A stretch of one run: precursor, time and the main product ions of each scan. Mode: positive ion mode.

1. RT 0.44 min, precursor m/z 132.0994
(132.1013;1000) (130.0486;192) (116.0720;48) (113.9629;47) (99.0417;43) (113.0230;39) (113.0577;39) (115.0928;31) (116.0353;29) (111.0445;21) (103.0545;20) (130.1600;20) (114.0543;19)

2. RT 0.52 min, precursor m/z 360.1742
(163.0750;1000) (105.0325;344) (164.0780;226) (343.1538;68) (106.0371;34)

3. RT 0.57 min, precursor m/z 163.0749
(120.0801;1000) (163.0735;721) (105.0326;310) (149.0559;218) (103.0522;178) (139.9850;136) (131.0492;99) (123.0357;66) (127.0788;66) (106.0377;64) (145.9537;53) (130.0602;51) (127.0506;48) (137.0950;48)

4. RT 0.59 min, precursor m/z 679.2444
(365.1350;1000) (337.1030;377) (366.1360;142) (338.1068;89) (106.0446;47) (367.1429;44) (446.9569;35) (269.0971;34) (389.1079;34) (287.0166;33) (326.0874;33) (335.2191;33) (368.1501;31) (437.1009;31)

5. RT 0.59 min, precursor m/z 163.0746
(120.0796;1000) (163.0738;614) (105.0328;244) (103.0527;207) (127.0747;84) (149.0589;70) (117.0525;60) (106.0376;53) (152.0535;53) (128.0790;51) (106.0631;47) (121.9673;47) (150.0508;47) (161.0056;45)

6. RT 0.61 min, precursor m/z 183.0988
(183.0987;1000) (159.9678;211) (141.9560;105) (181.0501;99) (167.1052;93) (181.0862;66) (97.9702;62) (149.0589;61) (125.0601;46) (146.0224;44) (143.1095;43) (137.0271;41) (123.0445;38) (125.0240;38)

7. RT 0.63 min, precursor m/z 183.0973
(183.0981;1000) (165.0518;171) (141.9561;108) (159.9695;108) (181.0691;106) (113.9621;77) (162.0213;75) (181.0493;73) (164.0343;66) (167.0684;61) (181.0880;61) (97.9663;56) (140.9656;56) (135.0034;54)

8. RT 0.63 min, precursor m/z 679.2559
(365.1342;1000) (337.1043;541) (366.1341;408) (338.1070;167) (262.9105;53) (521.0394;49) (334.0699;47) (524.1025;47) (543.1057;45) (189.0776;43) (149.0589;41) (460.0860;41) (198.0779;39) (471.0203;39)

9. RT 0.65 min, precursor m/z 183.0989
(183.0985;1000) (141.9569;170) (181.0832;157) (159.9678;84) (125.0587;64) (97.9702;62) (165.0902;60) (123.0828;59) (148.0726;55) (152.0569;55) (175.0240;46) (99.9658;44) (147.9372;44) (161.9663;44)

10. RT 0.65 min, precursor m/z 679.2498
(365.1341;1000) (337.1022;545) (366.1403;362) (338.1049;253) (367.1414;117) (163.0783;82) (497.1584;61) (425.5155;56) (270.0045;54) (339.1034;54) (201.1311;52) (215.0675;52) (105.0296;50) (308.9883;50)

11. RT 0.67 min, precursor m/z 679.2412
(365.1353;1000) (337.1040;634) (338.1102;210) (366.1366;181) (243.0961;82) (311.9975;71) (105.0296;62) (501.5568;62) (117.0740;53) (493.5390;53) (164.0751;51) (339.1436;51) (343.1573;51) (381.9450;51)

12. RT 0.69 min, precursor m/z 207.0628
(188.0695;1000) (118.0658;278) (144.0797;249) (205.0975;227) (146.0628;181) (189.0709;181) (143.0728;178) (147.0598;133) (186.9556;100) (126.0420;84) (105.0337;81) (123.0821;78) (151.0715;78) (158.0751;78)

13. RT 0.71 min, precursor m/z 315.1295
(149.0596;1000) (105.0338;266) (150.0617;126) (157.0841;89) (151.0681;81) (183.0975;60) (106.0394;43) (251.0837;43) (262.9814;43) (153.0564;40) (313.1645;40) (281.0360;38) (213.0488;36) (217.0722;36)

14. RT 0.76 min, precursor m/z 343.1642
(163.0747;1000) (105.0333;679) (164.0775;165) (183.0978;144) (165.0787;64) (184.0998;54) (157.0818;44) (277.1104;43) (299.0295;41) (116.0695;39) (247.1175;39) (301.1338;39) (91.0500;36) (122.0278;36)

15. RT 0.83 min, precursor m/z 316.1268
(149.0596;1000) (150.0626;174) (105.0322;171) (157.0811;75)

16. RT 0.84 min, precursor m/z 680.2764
(365.1336;1000) (337.1028;537) (366.1388;259) (338.1059;60) (255.0877;52) (227.0766;50) (554.5770;50) (555.9918;50) (447.5497;48) (184.0943;46) (365.1892;46) (526.8276;46) (140.9911;44) (367.1388;44)

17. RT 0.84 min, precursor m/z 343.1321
(163.0740;1000) (105.0328;551) (183.0986;193) (164.0783;158) (207.0899;48) (244.1386;47) (261.1371;45) (177.0656;43) (326.0263;42) (106.0651;40) (163.9910;40) (181.0855;39) (127.0080;37) (197.0718;37)

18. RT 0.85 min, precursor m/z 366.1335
(366.1374;1000) (144.0791;76) (181.0795;72) (197.0746;70) (243.1008;56) (138.0674;46) (251.0017;46) (256.0699;46) (319.1740;44) (328.2234;44) (125.0573;42) (143.0738;42) (144.0338;42) (169.0785;42)

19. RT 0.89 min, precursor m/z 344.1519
(163.0744;1000) (105.0333;533) (183.0977;242) (164.0777;159) (165.0800;152) (106.0380;114) (239.1539;64) (272.0011;64) (262.0828;62) (177.0393;59) (211.0917;59) (306.0215;59) (107.0400;57) (183.0628;57)

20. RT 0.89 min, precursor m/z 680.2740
(365.1356;1000) (337.1049;736) (366.1380;252) (338.1086;105) (105.0317;95) (367.1434;77) (467.5448;52) (209.0832;45) (451.1196;45) (581.5663;45) (628.0754;45) (163.0732;43) (339.1068;43) (535.0418;43)

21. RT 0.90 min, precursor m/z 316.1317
(149.0592;1000) (105.0327;212) (150.0627;181) (157.0821;118) (270.0569;61) (183.0978;49) (148.0461;41) (235.0731;41) (144.0768;39) (158.0952;38) (106.0365;36) (138.1002;36) (271.1133;36) (295.8956;36)

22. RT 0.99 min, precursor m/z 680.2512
(365.1350;1000) (337.1035;458) (366.1377;255) (338.1075;174) (367.1385;107) (617.7843;55) (295.8409;48) (403.0990;44) (550.9504;44) (260.0526;42) (264.1274;42) (276.9682;42) (301.0546;42) (645.2010;42)

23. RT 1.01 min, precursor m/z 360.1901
(163.0749;1000) (105.0325;563) (164.0784;187) (165.0749;45) (173.1302;41) (166.0880;39) (219.0540;39) (106.0345;36) (106.0488;35) (183.1112;34) (293.0674;34) (196.0685;31) (199.0894;31) (208.0955;31)

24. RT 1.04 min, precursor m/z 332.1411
(149.0587;1000) (105.0322;301) (150.0602;138) (106.0341;50) (199.0164;50) (151.0692;47) (105.0683;38) (285.0968;38) (152.0619;35) (219.0599;35) (107.0379;33) (151.1904;33) (179.0076;33) (123.0424;32)

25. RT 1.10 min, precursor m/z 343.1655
(163.0743;1000) (105.0328;439) (183.0966;318) (164.0767;170) (106.0348;87) (255.0594;53) (165.0817;45) (182.0019;45) (257.0764;45) (186.0744;43) (214.0629;40) (106.9578;38) (214.0235;38) (241.2431;38)

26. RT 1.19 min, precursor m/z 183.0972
(183.0981;1000) (181.0814;302) (133.0284;178) (165.0545;130) (123.0447;127) (97.9661;112) (125.0628;100) (143.9982;94) (113.9637;91) (137.0416;91) (181.0429;88) (139.0411;79) (147.0488;79) (159.9715;79)

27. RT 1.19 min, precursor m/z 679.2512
(365.1335;1000) (337.1029;549) (366.1383;225) (338.1060;127) (367.1396;107) (396.0768;70) (600.7465;53) (163.0748;49) (197.0301;45) (371.0735;45) (502.1227;45) (139.0388;43) (241.0146;41) (242.9444;41)

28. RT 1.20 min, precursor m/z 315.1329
(149.0586;1000) (105.0325;382) (150.0606;162) (157.0844;97) (165.0877;59) (191.0374;59) (163.0784;54) (182.9660;52) (245.0749;52) (305.0625;52) (123.0402;50) (183.0978;50) (297.0699;50) (106.0369;47)

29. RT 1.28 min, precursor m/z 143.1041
(125.0949;1000) (143.1056;294) (107.0847;288) (118.0434;172) (97.1037;136) (109.0435;100) (131.0594;87) (106.9926;84) (127.0798;84) (128.0543;81) (97.0672;78) (98.1041;78) (127.0469;78) (139.0598;74)

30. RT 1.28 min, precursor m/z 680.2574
(365.1354;1000) (337.1032;526) (366.1389;162) (338.1043;157) (367.1395;71) (144.0840;51) (570.1210;49) (552.5472;45) (105.0296;44) (143.1072;42) (337.2680;38) (339.1132;38) (337.0235;37) (243.1023;35)

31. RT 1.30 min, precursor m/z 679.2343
(365.1340;1000) (337.1036;608) (366.1379;449) (338.1070;180) (367.1381;82) (524.6400;66) (443.0778;55) (324.9326;52) (163.0754;50) (280.0638;50) (185.0885;48) (365.1891;48) (462.4817;48) (484.5045;46)

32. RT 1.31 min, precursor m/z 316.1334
(149.0592;1000) (105.0336;288) (150.0600;189) (157.0796;133) (106.0360;70) (228.0245;53) (176.0883;47) (232.1832;45) (255.0657;42) (283.1498;42) (141.0904;40) (208.0238;40) (154.0246;36) (155.0007;36)

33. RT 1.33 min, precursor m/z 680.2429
(365.1350;1000) (337.1039;330) (366.1384;234) (338.1064;109) (339.1097;83) (333.0425;39) (336.2101;34) (426.1393;31) (618.0709;31)

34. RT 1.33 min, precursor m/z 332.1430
(149.0592;1000) (105.0322;391) (150.0634;264) (289.0954;103) (106.0324;95) (150.0047;78) (152.0448;69) (165.0673;66) (172.1324;66) (182.0769;66) (186.9949;66) (303.1278;66) (155.0329;63) (148.8430;60)

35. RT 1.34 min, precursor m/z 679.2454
(365.1342;1000) (337.1010;895) (338.1035;358) (366.1390;323) (545.5366;54) (556.6021;54) (434.0847;52) (579.1429;52) (149.0590;50) (157.0196;50) (197.9241;50) (234.0197;50) (250.8791;50) (439.0862;50)

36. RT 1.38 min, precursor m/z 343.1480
(163.0740;1000) (105.0327;575) (183.0975;494) (164.0790;95) (165.0775;86) (145.0115;44) (181.0453;44) (127.1494;42) (167.0888;42) (106.0361;40) (161.8798;40) (132.1223;38) (141.1094;38) (149.9804;38)

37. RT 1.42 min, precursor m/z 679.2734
(365.1351;1000) (337.1041;764) (366.1390;457) (338.1073;292) (447.0118;81) (517.1802;78) (660.9149;75) (489.0750;69) (541.1616;69) (157.1018;66) (319.1351;66) (542.1656;66) (149.0589;63) (377.0882;63)

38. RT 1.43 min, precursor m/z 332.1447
(149.0588;1000) (105.0327;219) (150.0623;116) (109.1026;43) (205.1919;34) (209.0804;33) (141.0928;31) (154.0616;31) (216.0718;31) (185.0859;30) (206.0814;30) (253.0155;30)

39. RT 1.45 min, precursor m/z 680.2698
(365.1341;1000) (337.1039;678) (366.1382;253) (338.1082;134) (163.0733;73) (339.1102;65) (473.1285;53) (429.0500;51) (383.1467;45) (386.0006;43) (254.9165;42) (328.9192;42) (367.1402;42) (402.9553;42)

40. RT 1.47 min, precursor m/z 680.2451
(365.1327;1000) (337.1039;589) (366.1350;295) (338.1016;97) (339.1122;75) (367.1414;66) (313.0555;44) (517.5692;42) (193.0928;39) (471.0075;38) (291.0877;36) (341.9247;36) (353.0648;36) (424.1265;36)

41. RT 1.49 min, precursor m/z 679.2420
(365.1352;1000) (337.1030;439) (366.1375;222) (338.1094;220) (367.1438;48) (339.1021;46) (428.1980;46) (218.1017;44) (415.9368;42) (337.0637;41) (255.0593;39) (400.1029;39) (494.0605;37) (503.9597;37)

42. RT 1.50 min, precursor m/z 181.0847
(181.0825;1000) (165.0895;733) (133.0282;628) (125.0601;514) (97.9692;505) (159.9686;505) (141.9590;381) (113.9629;352) (123.0446;333) (127.0776;295) (144.9946;295) (123.0819;286) (99.0490;267) (137.0951;267)

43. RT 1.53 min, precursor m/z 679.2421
(365.1348;1000) (337.1038;748) (366.1373;332) (338.1048;226) (367.1400;75) (193.9860;70) (163.0757;62) (249.1217;58) (339.1247;53) (348.0023;53) (449.7522;53) (336.1844;50) (138.0534;48) (293.1862;48)

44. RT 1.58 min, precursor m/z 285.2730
(283.1478;1000) (135.1194;674) (283.2616;537) (107.0482;526) (117.0891;495) (247.2383;347) (191.0703;337) (223.0997;337) (267.1537;337) (265.1373;326) (125.0641;305) (276.0623;305) (183.0655;274) (98.9724;263)

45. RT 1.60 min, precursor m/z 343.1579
(163.0754;1000) (105.0329;364) (164.0764;190) (123.0419;67) (193.0459;48) (183.0951;38) (149.0639;32)

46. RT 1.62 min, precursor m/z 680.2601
(365.1344;1000) (337.1020;347) (338.1070;165) (366.1364;112) (367.1448;42) (225.0769;40) (336.6914;40) (364.9719;36) (365.0251;33) (541.9527;32) (306.1258;31) (325.1153;31) (368.1464;31) (397.0861;31)

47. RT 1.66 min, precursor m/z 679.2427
(365.1339;1000) (337.1033;527) (366.1386;325) (338.1028;132) (364.9987;44) (243.0947;42) (365.2036;42) (651.5443;42) (214.9335;40) (282.0370;37) (367.1359;37) (544.1444;37) (487.1470;35) (559.0861;35)

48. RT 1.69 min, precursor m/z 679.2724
(365.1346;1000) (337.1033;540) (366.1394;197) (338.1087;108) (367.1364;71) (339.1028;38)

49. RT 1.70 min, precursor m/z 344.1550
(163.0751;1000) (105.0326;538) (164.0788;241) (106.0364;69) (285.1035;51) (186.1666;49) (185.0807;48) (123.0451;44) (165.0800;40) (171.0308;40) (176.1200;40) (291.0729;38) (307.0414;38) (127.0372;37)

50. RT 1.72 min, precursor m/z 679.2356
(365.1346;1000) (337.1037;530) (366.1349;340) (338.1075;105) (367.1371;77) (364.9531;39) (366.0287;39) (476.1041;38) (600.0985;38) (339.1174;36) (409.9415;36) (602.4288;36) (296.9636;34) (322.0791;34)

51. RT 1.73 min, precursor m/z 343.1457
(163.0740;1000) (105.0327;498) (164.0764;153) (155.0701;52) (209.1292;52) (106.0391;50) (159.0014;50) (311.1870;50) (198.9660;48) (330.0740;48) (121.1028;46) (141.1140;46) (165.0749;46) (183.1005;44)

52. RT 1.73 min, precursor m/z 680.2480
(365.1344;1000) (337.1037;455) (366.1377;325) (338.1028;109) (367.1451;82) (287.6875;38) (335.2120;38) (490.1045;35) (384.9467;33) (465.1234;33) (547.6932;32) (363.0489;30)

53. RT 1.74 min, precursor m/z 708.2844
(365.1342;1000) (366.1393;359) (367.1414;111) (427.1084;41) (541.0599;41) (287.0499;39) (335.0446;39) (369.3950;39) (542.0269;39) (579.1763;39) (211.0282;38) (499.5820;38) (271.0544;36) (197.0050;34)

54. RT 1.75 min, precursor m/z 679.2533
(365.1349;1000) (337.1051;531) (366.1376;267) (338.1079;77) (339.1055;67) (367.1497;63) (343.1646;49) (455.0085;47) (173.0439;46) (656.6540;46) (115.9860;44) (506.1758;42) (445.1139;40) (477.0935;40)

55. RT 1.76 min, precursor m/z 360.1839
(163.0748;1000) (105.0327;632) (164.0782;242) (181.0471;94) (115.0564;54) (319.1777;52) (167.1093;50) (252.0392;50) (281.1594;50) (304.1948;50) (211.0570;48) (298.2531;46) (341.1273;46) (138.0301;44)

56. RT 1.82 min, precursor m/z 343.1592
(163.0749;1000) (105.0332;248) (164.0780;115) (106.0362;44) (183.0978;31)

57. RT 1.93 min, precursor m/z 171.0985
(171.0977;1000) (169.0496;212) (141.0529;196) (126.0319;57) (111.0064;51) (109.0625;46) (95.0494;43) (109.0259;41) (137.0299;33) (112.0429;31) (142.0548;31) (152.0717;30) (169.0062;30) (105.9771;27)

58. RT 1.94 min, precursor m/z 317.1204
(149.0591;1000) (105.0325;602) (171.0978;596) (159.1092;151) (150.0634;120) (227.0847;109) (175.0925;107) (216.1221;96) (194.0550;94) (106.0380;91) (182.0581;91) (210.0800;81) (197.0803;76) (251.0988;70)

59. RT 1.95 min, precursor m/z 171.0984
(171.0984;1000) (141.0536;296) (169.0487;175) (109.0295;64) (97.0632;37) (111.0060;37) (126.0331;35) (125.0926;33) (129.0373;33) (135.0793;33) (140.0203;33) (144.0387;33) (150.0144;33) (109.0633;32)

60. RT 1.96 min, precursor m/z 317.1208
(149.0585;1000) (171.0983;895) (105.0326;454) (209.0812;246) (150.0647;220) (167.0699;211) (197.0766;192) (194.0542;185) (227.0902;172) (181.0857;128) (137.0579;118) (178.0585;118) (187.1036;115) (179.0331;102)

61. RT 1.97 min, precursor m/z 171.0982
(171.0984;1000) (169.0506;189) (141.0552;145) (125.0567;55) (109.0284;51) (142.0611;51) (153.0902;51) (123.0828;49) (126.0264;43) (111.0055;40) (155.1059;39) (130.0463;34) (160.0862;33) (110.0036;32)

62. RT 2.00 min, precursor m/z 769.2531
(291.0861;1000) (139.0370;610) (281.1034;224) (123.0430;198) (292.0845;198) (147.0448;175) (124.0479;146) (153.0568;143) (185.0806;136) (348.1358;130) (115.0565;107) (423.1238;107) (208.0639;97) (407.0323;91)

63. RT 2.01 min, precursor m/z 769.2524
(291.0851;1000) (139.0379;287) (185.0804;213) (292.0902;180) (123.0422;153) (281.1000;144) (147.0416;138) (127.0373;126) (273.0722;120) (423.1314;120) (161.0640;117) (301.0686;117) (271.0804;111) (148.0462;93)

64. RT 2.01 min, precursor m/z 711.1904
(365.1349;1000) (366.1370;465) (289.0674;232) (579.1532;228) (291.0780;166) (421.1050;149) (287.0529;145) (580.1487;137) (339.1477;125) (368.1343;125) (520.9402;125) (293.0880;116) (217.0842;112) (345.0569;112)

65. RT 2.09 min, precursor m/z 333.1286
(149.0586;1000) (105.0330;443) (167.0674;310) (137.0588;302) (150.0613;155) (315.1257;91) (303.1172;89) (276.1042;67) (168.0730;64) (199.0726;60) (134.0396;58) (175.0662;58) (243.0994;55) (267.0953;55)

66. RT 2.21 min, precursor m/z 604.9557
(604.9541;1000) (365.1370;463) (185.0814;183) (415.1603;168) (366.1383;162) (397.1487;128) (253.0944;125) (267.1159;116) (423.2020;113) (445.1058;107) (280.1375;91) (498.1440;88) (342.0756;85) (472.2080;85)

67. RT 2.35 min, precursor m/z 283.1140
(283.1151;1000) (281.1342;543) (265.1414;319) (266.1388;205) (99.0437;195) (241.0134;143) (247.1664;138) (259.0276;138) (123.0865;129) (140.0368;129) (137.0555;124) (173.1485;119) (187.1063;119) (113.0642;114)

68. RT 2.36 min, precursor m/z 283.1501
(283.1511;1000) (281.1355;312) (241.0146;97) (209.1162;95) (193.0856;92) (249.1473;76) (268.0775;73) (267.1587;71) (259.0164;69) (233.1172;66) (281.1024;64) (265.1407;62) (223.0966;54) (266.1457;54)

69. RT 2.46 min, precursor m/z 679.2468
(365.1347;1000) (337.1044;393) (366.1385;194) (338.1069;121) (467.1855;62) (367.1444;41) (339.1400;35) (468.1873;33) (104.0763;31)

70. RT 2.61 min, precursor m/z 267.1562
(249.1118;1000) (267.1561;430) (250.1140;187) (115.0524;180) (116.0612;102) (129.0705;93) (265.1405;86) (144.0571;77) (187.0745;75) (128.0617;69) (141.0686;65) (231.0981;60) (237.1149;53) (157.0632;50)

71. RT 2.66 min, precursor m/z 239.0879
(239.0884;1000) (219.0999;140) (120.0801;113) (163.0745;60) (159.0807;54) (166.0838;47) (192.1014;46) (115.0513;43) (189.0900;43) (109.0964;36) (131.0489;35) (201.0906;35) (174.0642;34) (128.0604;30)

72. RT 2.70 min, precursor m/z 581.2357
(365.1338;1000) (337.1021;420) (366.1361;318) (267.1548;197) (365.1799;102) (417.1510;92) (239.0893;82) (237.1097;78) (266.1376;76) (579.1983;66) (337.1572;64) (118.0873;59) (228.0095;59) (323.1397;59)

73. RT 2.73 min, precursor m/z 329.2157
(149.0589;1000) (329.2153;408) (127.0754;166) (105.0316;111) (295.1909;96) (286.2817;88) (313.1823;86) (165.0546;83) (189.0723;73) (121.0598;71) (97.0660;63) (112.0861;63) (223.0534;60) (224.1206;60)

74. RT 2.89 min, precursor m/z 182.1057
(163.1322;1000) (182.1056;237) (164.1351;121) (107.0694;115)

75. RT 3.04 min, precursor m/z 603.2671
(415.1629;1000) (245.0697;434) (209.0478;250) (227.0586;239) (263.0797;237) (416.1670;182) (246.0716;52) (228.0612;51) (433.1725;47) (417.1689;32)

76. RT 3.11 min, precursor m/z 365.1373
(365.1356;1000) (167.0696;50) (309.2073;35) (363.1788;26) (328.1949;25) (131.0390;24) (237.1383;24) (326.2206;24) (95.0834;23) (123.0454;23) (197.0971;23) (292.2036;23) (349.1943;23) (80.9707;22)

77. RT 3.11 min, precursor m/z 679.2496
(365.1344;1000) (337.1016;458) (366.1380;260) (181.0474;100) (159.0842;70) (367.2074;64) (169.0476;59) (335.1826;59) (110.0642;55) (338.1090;55) (334.1646;53) (343.1096;48) (393.1857;48) (436.7522;47)

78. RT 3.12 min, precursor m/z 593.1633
(441.1169;1000) (303.0844;813) (442.1190;451) (151.0371;407) (593.1635;321) (289.0721;308) (304.0877;293) (291.0829;262) (123.0432;259) (139.0376;228) (181.0462;218) (205.1177;212) (337.1050;194) (307.1477;184)

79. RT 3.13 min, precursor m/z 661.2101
(181.0497;1000) (319.1175;455) (343.1013;268) (301.1064;262) (177.0531;260) (151.0388;200) (182.0537;187) (325.0902;174) (365.1339;138) (302.1102;130) (403.1413;122) (140.0457;120) (199.0570;117) (351.1733;112)

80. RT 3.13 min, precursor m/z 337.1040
(337.1030;1000) (335.1802;163) (301.1628;133) (302.1648;71) (283.1573;63) (227.1278;59) (105.0724;46) (208.0897;46) (273.0283;44) (274.0720;44) (280.1868;43) (173.0779;38) (181.0482;38) (218.0723;38)

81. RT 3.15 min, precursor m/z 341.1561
(163.0749;1000) (341.1567;743) (105.0323;361) (181.0484;351) (164.0764;207) (339.1727;123) (199.0614;102) (325.0872;86) (155.0656;84) (307.0936;73) (339.1069;73) (239.1262;69) (263.1363;61) (203.1012;60)

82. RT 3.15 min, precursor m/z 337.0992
(337.1021;1000) (335.1812;318) (283.1512;179) (209.1161;102) (301.1627;97) (335.1446;82) (149.0954;69) (181.1124;69) (325.0887;69) (227.1234;59) (200.0836;53) (155.0527;50) (258.0811;48) (335.1127;48)

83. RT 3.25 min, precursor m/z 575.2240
(365.1344;1000) (366.1342;172) (233.0767;104) (337.0999;82) (368.1391;75) (234.0813;73) (150.0583;50) (179.0688;50) (445.7646;50) (234.1323;48) (343.1943;48) (105.0358;47) (262.1408;47) (265.1429;47)

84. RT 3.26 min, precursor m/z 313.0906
(149.0590;1000) (105.0315;129) (151.0398;122) (295.0865;112) (311.1481;108) (261.1825;88) (106.0367;71) (261.1441;69) (125.0620;59) (149.0956;57) (304.1259;57) (137.0185;53) (270.0956;53) (105.0705;51)

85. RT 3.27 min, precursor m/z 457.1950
(457.1962;1000) (245.1171;870) (288.1230;556) (397.1642;413) (305.1462;391) (189.0545;271) (177.0525;225) (262.1438;212) (151.0390;203) (190.0568;172) (221.1210;148) (233.0851;148) (147.0441;146) (373.1605;141)

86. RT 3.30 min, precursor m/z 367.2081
(365.1357;1000) (367.2075;471) (251.1241;326) (309.1636;120) (365.1917;99) (243.1029;64) (123.0446;50) (189.1233;38) (267.1148;37) (285.2849;35) (331.1962;35) (350.2060;34) (349.1963;33) (223.1276;32)

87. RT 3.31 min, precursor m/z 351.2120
(351.2126;1000) (349.1630;144) (333.2020;61) (153.0910;53) (349.1959;51) (109.0612;46) (109.1006;43) (233.1174;39) (315.1804;39) (318.1807;38) (143.1073;37) (294.1372;35) (107.0874;33) (153.0738;33)

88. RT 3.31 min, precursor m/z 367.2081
(365.1334;1000) (367.2067;548) (251.1250;197) (365.1915;161) (243.0977;50) (349.1955;46) (315.1982;44) (331.1889;42) (252.1183;40) (307.1445;37) (309.1641;36) (263.1720;34) (351.2109;34) (223.0921;32)

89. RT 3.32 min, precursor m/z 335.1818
(335.1807;1000) (149.0578;215) (333.1691;196) (105.0313;150) (279.1139;127) (333.2054;127) (221.0744;115) (299.1487;112) (228.1628;108) (132.0561;100) (137.0616;100) (145.0043;100) (167.1069;100) (320.0986;100)

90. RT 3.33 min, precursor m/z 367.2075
(365.1345;1000) (367.2079;388) (251.1240;202) (365.1906;167) (309.1667;112) (243.1002;86) (291.1470;60) (265.1453;57) (293.1345;43) (183.1014;39) (221.1335;36) (237.0863;36) (227.1279;34) (283.2403;32)

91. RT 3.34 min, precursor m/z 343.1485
(163.0746;1000) (105.0333;424) (164.0779;178) (289.1785;121) (193.1620;105) (143.1070;83) (209.1173;79) (325.2035;69) (275.2003;67) (291.1878;67) (309.1693;67) (119.0876;59) (311.1381;59) (325.1622;59)

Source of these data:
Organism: Homo sapiens
MS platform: maXis
Material: skin swab
Project: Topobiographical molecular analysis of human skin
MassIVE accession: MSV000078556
